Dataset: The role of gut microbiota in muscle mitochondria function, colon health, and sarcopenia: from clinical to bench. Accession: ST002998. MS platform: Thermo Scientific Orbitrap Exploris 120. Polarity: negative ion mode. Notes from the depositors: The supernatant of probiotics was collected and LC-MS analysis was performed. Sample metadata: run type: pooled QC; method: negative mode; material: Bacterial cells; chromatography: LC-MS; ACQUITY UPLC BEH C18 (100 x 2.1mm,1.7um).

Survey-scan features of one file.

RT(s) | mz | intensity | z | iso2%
231 | 510.1 | 7.8e5 | - | -
231 | 344.1 | 7.1e5 | - | -
231 | 272.1 | 6.9e5 | - | -
231 | 364.1 | 6.4e5 | - | -
231 | 260.1 | 6.2e5 | - | -
231 | 213.1 | 5.9e5 | - | -
231 | 501.2 | 5.9e5 | - | -
231 | 504.2 | 4.6e5 | - | -
231 | 250.1 | 4.0e5 | - | -
231 | 856.9 | 3.5e5 | - | -
231 | 448.2 | 3.5e5 | - | -
231 | 494.2 | 3.3e5 | - | -
231 | 856.4 | 3.2e5 | - | -
231 | 669.3 | 3.0e5 | - | -
231 | 219.1 | 3.0e5 | - | -
231 | 274.6 | 2.7e5 | - | -
231 | 253.1 | 2.6e5 | - | -
231 | 518.2 | 2.5e5 | - | -
231 | 472.2 | 2.5e5 | - | -
231 | 442.2 | 2.3e5 | - | -
231 | 498.3 | 2.3e5 | - | -
231 | 368.1 | 1.8e5 | - | -
231 | 456.5 | 1.7e5 | - | -
231 | 271.1 | 1.6e5 | - | -
231 | 105.0 | 1.6e5 | - | -
231 | 462.1 | 1.3e5 | - | -
231 | 852.3 | 1.2e5 | - | -
231 | 304.1 | 2.4e6 | - | -
231 | 207.1 | 2.3e6 | - | -
231 | 487.2 | 1.8e6 | - | -
231 | 204.1 | 1.8e6 | 1 | 9
231 | 329.1 | 1.7e6 | 1 | -
231 | 176.1 | 1.5e6 | - | -
231 | 168.0 | 1.3e6 | 1 | -
231 | 362.1 | 1.2e6 | - | -
231 | 264.1 | 1.2e6 | - | -
231 | 527.2 | 1.1e6 | 1 | -
231 | 345.2 | 9.8e5 | - | -
231 | 321.1 | 8.1e5 | - | -
231 | 429.2 | 7.8e5 | - | -
231 | 502.2 | 6.3e5 | - | -
231 | 634.8 | 5.8e5 | - | -
231 | 354.1 | 5.7e5 | - | -
231 | 635.3 | 4.7e5 | - | -
231 | 508.2 | 4.5e5 | - | -
231 | 478.2 | 4.4e5 | - | -
231 | 76.1 | 3.5e5 | - | -
231 | 678.3 | 3.2e5 | - | -
231 | 311.1 | 2.9e5 | - | -
231 | 291.1 | 2.6e5 | - | -
231 | 458.2 | 2.6e5 | - | -
231 | 236.1 | 2.5e5 | - | -
231 | 522.2 | 2.0e5 | - | -
231 | 457.7 | 2.0e5 | - | -
231 | 715.3 | 1.4e5 | - | -
232 | 288.1 | 2.3e6 | - | -
232 | 393.2 | 1.9e6 | 1 | -
232 | 338.1 | 1.9e6 | - | -
232 | 415.1 | 1.4e6 | 1 | 29
232 | 199.1 | 1.2e6 | - | -
232 | 443.2 | 1.2e6 | - | -
232 | 418.1 | 1.1e6 | - | -
232 | 355.1 | 9.6e5 | - | -
232 | 387.1 | 8.3e5 | - | -
232 | 293.1 | 5.8e5 | - | -
232 | 375.1 | 4.4e5 | - | -
232 | 278.1 | 3.6e5 | - | -
232 | 464.2 | 3.6e5 | - | -
232 | 350.1 | 3.5e5 | - | -
232 | 399.1 | 3.4e5 | - | -
232 | 225.1 | 3.0e5 | - | -
232 | 535.2 | 2.2e5 | - | -
232 | 353.1 | 2.1e5 | - | -
232 | 633.1 | 2.0e5 | - | -
232 | 465.2 | 1.9e5 | - | -
232 | 839.3 | 1.8e5 | - | -
232 | 615.3 | 1.8e5 | - | -
232 | 565.2 | 1.6e5 | - | -
233 | 585.2 | 2.6e6 | 1 | 30
233 | 247.1 | 2.6e6 | - | -
233 | 160.0 | 2.5e6 | - | -
233 | 483.3 | 2.4e6 | 1 | -
233 | 318.1 | 1.2e6 | - | -
233 | 229.0 | 1.1e6 | - | -
233 | 523.3 | 9.9e5 | - | -
233 | 200.1 | 4.8e5 | - | -
233 | 301.1 | 4.4e5 | - | -
233 | 765.3 | 4.4e5 | - | -
233 | 792.3 | 4.3e5 | - | -
233 | 768.3 | 2.9e5 | - | -
233 | 825.4 | 2.8e5 | - | -
233 | 395.7 | 2.6e5 | - | -
233 | 183.0 | 1.5e5 | - | -
233 | 217.1 | 2.3e6 | - | -
233 | 611.2 | 1.9e6 | 1 | -
233 | 265.1 | 1.0e6 | - | -
233 | 559.2 | 6.8e5 | - | -
233 | 383.7 | 5.2e5 | - | -
233 | 185.1 | 3.6e5 | - | -
233 | 547.1 | 3.5e5 | 1 | -
233 | 608.2 | 3.0e5 | - | -
233 | 841.4 | 1.9e5 | - | -
233 | 763.4 | 1.5e5 | - | -
233 | 761.3 | 1.4e5 | - | -
233 | 346.7 | 1.1e5 | - | -
234 | 543.2 | 2.5e6 | 1 | 18
234 | 231.1 | 2.2e6 | - | -
234 | 384.1 | 1.8e6 | - | -
234 | 71.0 | 1.5e6 | - | -
234 | 589.2 | 1.4e6 | 1 | -
234 | 201.1 | 1.4e6 | - | -
234 | 460.2 | 1.2e6 | 1 | -
234 | 290.1 | 9.1e5 | - | -
234 | 483.1 | 8.5e5 | - | -
234 | 224.1 | 8.0e5 | - | -
234 | 248.1 | 7.9e5 | - | -
234 | 420.2 | 7.9e5 | - | -
234 | 388.1 | 7.8e5 | - | -
234 | 287.1 | 7.6e5 | - | -
234 | 743.2 | 7.4e5 | - | -
234 | 620.2 | 7.3e5 | 1 | -
234 | 496.1 | 6.6e5 | - | -
234 | 309.0 | 5.3e5 | - | -
234 | 838.2 | 5.0e5 | - | -
234 | 279.6 | 4.8e5 | - | -
234 | 503.2 | 4.5e5 | - | -
234 | 570.2 | 4.4e5 | 1 | -
234 | 684.2 | 4.1e5 | - | -
234 | 439.1 | 3.9e5 | - | -
234 | 747.3 | 3.5e5 | 1 | -
234 | 736.3 | 3.5e5 | - | -
234 | 735.8 | 3.3e5 | 1 | -
234 | 968.0 | 3.1e5 | - | -
234 | 865.4 | 2.9e5 | - | -
234 | 655.3 | 2.6e5 | - | -
234 | 348.1 | 2.6e5 | - | -
234 | 157.0 | 2.5e5 | - | -
234 | 798.4 | 2.3e5 | 1 | -
234 | 675.3 | 1.6e5 | - | -
234 | 170.1 | 1.2e5 | - | -
234 | 679.8 | 1.1e5 | - | -
234 | 512.2 | 9.9e4 | - | -
235 | 523.3 | 1.8e6 | - | -
235 | 663.3 | 1.6e6 | 1 | -
235 | 663.8 | 9.3e5 | 1 | -
235 | 457.2 | 8.9e5 | - | -
235 | 255.2 | 5.3e5 | - | -
235 | 336.0 | 5.3e5 | - | -
235 | 299.1 | 2.3e5 | - | -
235 | 411.1 | 2.3e5 | - | -
235 | 639.2 | 1.5e5 | - | -
235 | 212.1 | 1.4e5 | - | -
235 | 646.3 | 1.6e6 | 1 | 17
235 | 452.2 | 1.2e6 | 1 | -
235 | 373.2 | 9.1e5 | - | -
235 | 322.6 | 5.5e5 | - | -
235 | 203.1 | 5.4e5 | - | -
235 | 452.7 | 5.1e5 | - | -
235 | 688.2 | 5.0e5 | - | -
235 | 331.2 | 4.9e5 | - | -
235 | 627.3 | 4.9e5 | - | -
235 | 145.0 | 4.4e5 | - | -
235 | 629.8 | 3.6e5 | - | -
235 | 967.5 | 3.6e5 | 1 | -
235 | 729.3 | 3.3e5 | 1 | -
235 | 575.2 | 2.7e5 | - | -
235 | 728.8 | 2.5e5 | 1 | -
235 | 300.1 | 2.3e5 | - | -
235 | 353.1 | 2.1e5 | - | -
235 | 906.5 | 2.1e5 | - | -
235 | 291.6 | 1.8e5 | - | -
235 | 91.0 | 1.7e5 | - | -
235 | 381.2 | 1.3e5 | - | -
235 | 506.2 | 1.0e5 | - | -
236 | 432.7 | 2.5e6 | 1 | -
236 | 382.1 | 1.4e6 | - | -
236 | 866.4 | 1.1e6 | 1 | -
236 | 304.5 | 9.7e5 | - | -
236 | 720.8 | 8.6e5 | - | -
236 | 433.2 | 8.4e5 | - | -
236 | 383.1 | 8.0e5 | - | -
236 | 344.1 | 7.3e5 | - | -
236 | 363.2 | 6.3e5 | - | -
236 | 249.1 | 6.2e5 | - | -
236 | 317.1 | 5.8e5 | - | -
236 | 727.3 | 5.6e5 | - | -
236 | 276.1 | 5.4e5 | - | -
236 | 237.0 | 3.3e5 | - | -
236 | 359.7 | 3.2e5 | - | -
236 | 469.1 | 3.2e5 | - | -
236 | 450.1 | 2.9e5 | - | -
236 | 584.3 | 2.6e5 | - | -
236 | 398.7 | 2.6e5 | - | -
236 | 749.3 | 1.6e5 | - | -
236 | 740.4 | 1.5e5 | - | -
236 | 760.4 | 1.3e5 | - | -
237 | 304.1 | 1.9e6 | - | -
237 | 720.3 | 1.2e6 | 1 | -
237 | 431.1 | 9.8e5 | - | -
237 | 376.1 | 4.1e5 | - | -
237 | 600.3 | 2.9e5 | - | -
237 | 435.2 | 1.8e5 | - | -
237 | 598.3 | 1.8e5 | - | -
237 | 469.2 | 1.5e5 | - | -
237 | 142.0 | 1.5e5 | - | -
237 | 482.2 | 1.0e5 | - | -
237 | 379.7 | 1.0e5 | - | -
237 | 567.3 | 2.5e6 | 1 | -
237 | 223.0 | 1.2e6 | - | -
237 | 324.5 | 9.9e5 | - | -
237 | 650.3 | 7.1e5 | 1 | -
237 | 650.8 | 5.7e5 | - | -
237 | 1134.7 | 4.7e5 | 1 | 28
237 | 343.7 | 4.1e5 | - | -
237 | 325.0 | 2.8e5 | - | -
237 | 602.2 | 2.4e5 | - | -
237 | 515.2 | 2.1e5 | - | -
237 | 461.7 | 9.6e4 | - | -
237 | 551.2 | 9.2e4 | - | -
237 | 507.2 | 9.1e4 | - | -
238 | 385.1 | 7.6e5 | - | -
238 | 189.1 | 5.9e5 | - | -
238 | 438.6 | 5.5e5 | - | -
238 | 587.3 | 4.4e5 | - | -
238 | 549.3 | 2.4e5 | - | -
238 | 546.2 | 2.1e5 | - | -
238 | 200.1 | 2.1e5 | - | -
238 | 658.8 | 1.5e5 | - | -
238 | 314.6 | 1.1e5 | - | -
239 | 473.2 | 1.4e6 | - | -
239 | 688.3 | 1.3e6 | 1 | 10
239 | 489.2 | 9.0e5 | - | -
239 | 611.2 | 8.3e5 | - | -
239 | 293.6 | 8.0e5 | - | -
239 | 372.1 | 5.6e5 | - | -
239 | 283.2 | 5.0e5 | - | -
239 | 702.3 | 3.7e5 | 1 | -
239 | 658.3 | 2.6e5 | - | -
239 | 733.3 | 2.6e5 | 1 | -
239 | 328.6 | 1.7e5 | - | -
239 | 601.3 | 1.7e5 | - | -
239 | 149.0 | 1.6e5 | - | -
239 | 633.3 | 1.6e5 | - | -
239 | 908.4 | 1.4e5 | - | -
239 | 441.7 | 1.4e5 | - | -
239 | 310.1 | 1.3e5 | - | -
239 | 742.3 | 1.1e5 | - | -
239 | 624.3 | 1.1e5 | - | -
239 | 351.1 | 1.0e5 | - | -
239 | 625.3 | 9.6e4 | - | -
239 | 629.3 | 1.4e6 | 1 | -
239 | 193.0 | 1.2e6 | 1 | -
239 | 532.2 | 9.3e5 | - | -
239 | 387.2 | 9.1e5 | - | -
239 | 530.2 | 4.3e5 | - | -
239 | 185.1 | 4.0e5 | - | -
239 | 521.2 | 3.6e5 | - | -
239 | 297.1 | 3.2e5 | - | -
239 | 262.1 | 3.1e5 | - | -
239 | 427.1 | 3.0e5 | - | -
239 | 314.1 | 2.8e5 | - | -
239 | 319.1 | 2.2e5 | - | -
239 | 295.1 | 2.0e5 | - | -
239 | 366.1 | 1.7e5 | - | -
239 | 294.1 | 1.7e5 | - | -
239 | 851.4 | 1.2e5 | - | -
239 | 427.6 | 1.1e5 | - | -
240 | 332.1 | 2.1e6 | 1 | -
240 | 290.1 | 1.2e6 | - | -
240 | 616.3 | 3.7e5 | 1 | 27
240 | 543.3 | 2.7e5 | - | -
240 | 620.2 | 1.9e5 | - | -
240 | 210.1 | 1.9e5 | - | -
240 | 299.1 | 1.7e5 | - | -
240 | 296.0 | 1.6e5 | - | -
240 | 557.7 | 1.4e5 | - | -
240 | 156.1 | 1.2e5 | - | -
240 | 605.2 | 1.2e5 | - | -
240 | 495.7 | 1.2e5 | - | -
240 | 309.6 | 1.0e5 | - | -
240 | 95.0 | 9.9e4 | - | -
240 | 407.2 | 9.3e4 | - | -
240 | 269.2 | 9.1e4 | - | -
241 | 704.3 | 1.4e6 | 1 | 13
241 | 351.7 | 1.0e6 | - | -
241 | 766.3 | 8.2e5 | 1 | -
241 | 766.8 | 7.7e5 | 1 | -
241 | 418.2 | 4.4e5 | - | -
241 | 272.1 | 4.2e5 | - | -
241 | 270.1 | 4.1e5 | - | -
241 | 663.2 | 3.5e5 | 1 | -
241 | 542.8 | 3.4e5 | - | -
241 | 674.3 | 3.1e5 | 1 | -
241 | 352.2 | 3.0e5 | - | -
241 | 211.0 | 2.8e5 | - | -
241 | 395.2 | 2.5e5 | 1 | -
241 | 645.3 | 2.5e5 | - | -
241 | 658.3 | 2.5e5 | - | -
241 | 755.4 | 2.5e5 | 1 | -
241 | 609.3 | 2.5e5 | - | -
241 | 371.1 | 2.4e5 | - | -
241 | 269.1 | 2.0e5 | - | -
241 | 243.6 | 1.8e5 | - | -
241 | 336.6 | 1.8e5 | - | -
241 | 510.6 | 1.6e5 | - | -
241 | 673.3 | 1.5e5 | - | -
241 | 480.2 | 1.3e5 | - | -
241 | 649.3 | 1.3e5 | - | -
241 | 110.0 | 1.2e5 | - | -
241 | 622.3 | 9.3e4 | - | -
241 | 380.1 | 9.1e4 | - | -
241 | 274.1 | 2.4e6 | 1 | -
241 | 387.2 | 2.4e6 | - | -
241 | 308.1 | 2.3e6 | 1 | -
241 | 426.7 | 1.0e6 | - | -
241 | 361.1 | 7.5e5 | - | -
241 | 613.3 | 7.5e5 | 1 | -
241 | 854.4 | 6.7e5 | 1 | -
241 | 258.0 | 4.6e5 | - | -
241 | 427.2 | 4.2e5 | - | -
241 | 327.1 | 4.1e5 | - | -
241 | 529.2 | 4.1e5 | - | -
241 | 886.9 | 4.1e5 | 1 | -
241 | 316.1 | 3.7e5 | - | -
241 | 887.4 | 3.4e5 | 1 | -
241 | 394.2 | 3.3e5 | - | -
241 | 610.2 | 3.1e5 | - | -
241 | 519.2 | 3.0e5 | - | -
241 | 517.2 | 2.7e5 | - | -
241 | 448.7 | 2.6e5 | - | -
241 | 667.8 | 2.2e5 | - | -
241 | 440.1 | 1.5e5 | - | -
241 | 661.3 | 1.0e5 | - | -
242 | 260.1 | 1.8e6 | 1 | -
242 | 244.1 | 1.7e6 | - | -
242 | 557.2 | 9.1e5 | - | -
242 | 202.0 | 7.6e5 | - | -
242 | 714.3 | 5.6e5 | 1 | -
242 | 713.8 | 5.0e5 | 1 | -
242 | 391.1 | 3.8e5 | - | -
242 | 471.2 | 3.0e5 | - | -
242 | 283.3 | 2.8e5 | - | -
242 | 789.4 | 2.2e5 | 1 | -
242 | 485.2 | 2.2e5 | - | -
242 | 721.8 | 2.1e5 | - | -
242 | 356.1 | 1.9e5 | - | -
242 | 667.3 | 1.8e5 | - | -
242 | 339.0 | 1.7e5 | - | -
242 | 586.2 | 1.6e5 | - | -
242 | 394.7 | 1.5e5 | - | -
242 | 585.3 | 1.4e5 | - | -
242 | 724.3 | 1.4e5 | - | -
242 | 400.1 | 9.5e4 | - | -
242 | 744.3 | 9.0e4 | - | -
243 | 388.2 | 2.5e6 | 1 | 4
243 | 315.1 | 9.4e5 | - | -
243 | 257.1 | 9.0e5 | - | -
243 | 580.8 | 7.2e5 | - | -
243 | 602.2 | 5.7e5 | 1 | -
243 | 255.2 | 4.6e5 | - | -
243 | 357.1 | 4.3e5 | - | -
243 | 583.2 | 3.9e5 | - | -
243 | 649.8 | 3.6e5 | - | -
243 | 626.3 | 3.4e5 | - | -
243 | 186.0 | 3.4e5 | - | -
243 | 754.3 | 3.1e5 | - | -
243 | 1149.6 | 3.0e5 | 1 | 23
243 | 273.1 | 2.2e5 | - | -
243 | 606.3 | 2.2e5 | - | -
243 | 369.0 | 2.0e5 | - | -
243 | 774.3 | 2.0e5 | 1 | -
243 | 904.4 | 1.6e5 | 1 | -
243 | 825.4 | 1.6e5 | 1 | -
243 | 542.2 | 1.4e5 | - | -
243 | 449.6 | 1.3e5 | - | -
243 | 852.4 | 1.2e5 | - | -
243 | 452.3 | 1.0e5 | - | -
243 | 386.7 | 9.6e4 | - | -
243 | 747.3 | 9.0e4 | - | -
243 | 574.3 | 1.7e6 | 1 | -
243 | 574.8 | 1.2e6 | - | -
243 | 229.1 | 8.0e5 | - | -
243 | 266.1 | 7.5e5 | - | -
243 | 242.1 | 6.9e5 | - | -
243 | 607.2 | 6.7e5 | - | -
243 | 359.2 | 5.0e5 | - | -
243 | 360.1 | 4.6e5 | - | -
243 | 171.0 | 4.1e5 | - | -
243 | 303.1 | 3.9e5 | - | -
243 | 358.1 | 3.6e5 | - | -
243 | 428.2 | 3.5e5 | - | -
243 | 185.1 | 3.5e5 | - | -
243 | 300.1 | 3.3e5 | - | -
243 | 470.2 | 3.1e5 | - | -
243 | 286.1 | 2.3e5 | - | -
243 | 411.1 | 2.2e5 | - | -
243 | 412.7 | 1.4e5 | - | -
243 | 509.2 | 1.3e5 | - | -
243 | 405.7 | 9.5e4 | - | -
244 | 225.1 | 4.6e5 | - | -
